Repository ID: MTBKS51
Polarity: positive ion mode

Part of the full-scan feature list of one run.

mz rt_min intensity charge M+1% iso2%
450.393 15.31 6.1e1 - - -
442.427 15.31 5.7e1 - - -
517.437 15.31 5.7e1 - - -
270.278 15.31 4.3e1 - - -
582.477 15.31 4.1e1 - - -
518.453 15.32 1.3e2 - - -
584.476 15.32 1.0e2 - - -
509.473 15.32 1.0e2 - - -
512.390 15.32 7.5e1 - - -
603.530 15.32 5.9e1 - - -
286.902 15.32 5.9e1 - - -
659.505 15.32 5.2e1 - - -
568.452 15.32 4.8e1 - - -
527.517 15.32 4.1e1 - - -
172.987 15.32 3.8e1 - - -
377.317 15.32 3.8e1 - - -
486.487 15.32 3.5e1 - - -
113.016 15.33 1.2e2 - - -
606.566 15.33 9.6e1 - - -
632.583 15.33 8.3e1 - - -
527.413 15.33 6.1e1 - - -
459.335 15.33 5.8e1 - - -
380.320 15.33 5.7e1 - - -
411.347 15.33 5.7e1 - - -
391.283 15.33 5.2e1 - - -
451.388 15.33 5.0e1 - - -
591.244 15.33 4.5e1 - - -
601.538 15.33 4.4e1 - - -
541.531 15.33 3.6e1 - - -
574.514 15.34 1.1e2 1 54 -
602.535 15.34 7.7e1 - - -
565.534 15.34 7.2e1 - - -
567.547 15.34 6.6e1 - - -
485.375 15.34 6.1e1 - - -
101.508 15.34 5.6e1 - - -
514.418 15.34 5.5e1 - - -
597.587 15.34 4.9e1 - - -
658.617 15.34 3.5e1 - - -
625.246 15.34 3.5e1 - - -
549.494 15.35 9.3e1 - - -
634.596 15.35 8.2e1 - - -
519.451 15.35 8.0e1 - - -
396.326 15.35 7.8e1 - - -
593.561 15.35 6.7e1 - - -
650.624 15.35 6.6e1 - - -
453.397 15.35 6.5e1 - - -
554.434 15.35 6.1e1 - - -
513.495 15.35 5.8e1 - - -
101.010 15.35 5.3e1 - - -
462.383 15.35 5.2e1 - - -
617.555 15.35 5.1e1 - - -
637.624 15.35 3.8e1 - - -
555.544 15.35 3.4e1 - - -
529.421 15.36 7.4e1 - - -
491.413 15.36 6.6e1 - - -
589.526 15.36 5.4e1 - - -
659.489 15.36 4.7e1 - - -
778.489 15.36 4.5e1 - - -
489.394 15.36 4.4e1 - - -
111.325 15.36 3.9e1 - - -
313.903 15.36 3.6e1 - - -
453.771 15.36 5.4e1 - - -
437.373 15.36 4.0e1 - - -
622.593 15.37 9.3e1 - - -
568.561 15.37 8.6e1 - - -
142.991 15.37 7.2e1 - - -
636.619 15.37 6.8e1 - - -
543.439 15.37 6.8e1 - - -
540.423 15.37 6.7e1 - - -
463.382 15.37 6.4e1 - - -
461.367 15.37 4.5e1 - - -
499.493 15.37 4.3e1 - - -
555.438 15.37 4.3e1 - - -
768.538 15.37 4.0e1 - - -
554.156 15.37 3.9e1 - - -
560.491 15.38 1.3e2 - - -
438.378 15.38 1.1e2 - - -
630.567 15.38 7.5e1 - - -
464.410 15.38 7.1e1 - - -
443.327 15.38 7.0e1 - - -
610.600 15.38 6.9e1 - - -
485.364 15.38 6.5e1 - - -
585.484 15.38 6.4e1 - - -
605.563 15.38 5.4e1 - - -
442.424 15.38 4.6e1 - - -
455.423 15.38 4.5e1 - - -
751.498 15.38 4.5e1 - - -
393.317 15.38 3.4e1 - - -
606.575 15.39 1.2e2 - - -
410.342 15.39 9.7e1 - - -
616.546 15.39 8.9e1 - - -
565.528 15.39 8.8e1 - - -
575.506 15.39 7.0e1 - - -
527.414 15.39 5.7e1 - - -
515.415 15.39 5.0e1 - - -
439.387 15.39 4.7e1 - - -
407.325 15.39 3.6e1 - - -
578.538 15.40 1.2e2 - - -
476.399 15.40 7.9e1 - - -
539.520 15.40 7.6e1 - - -
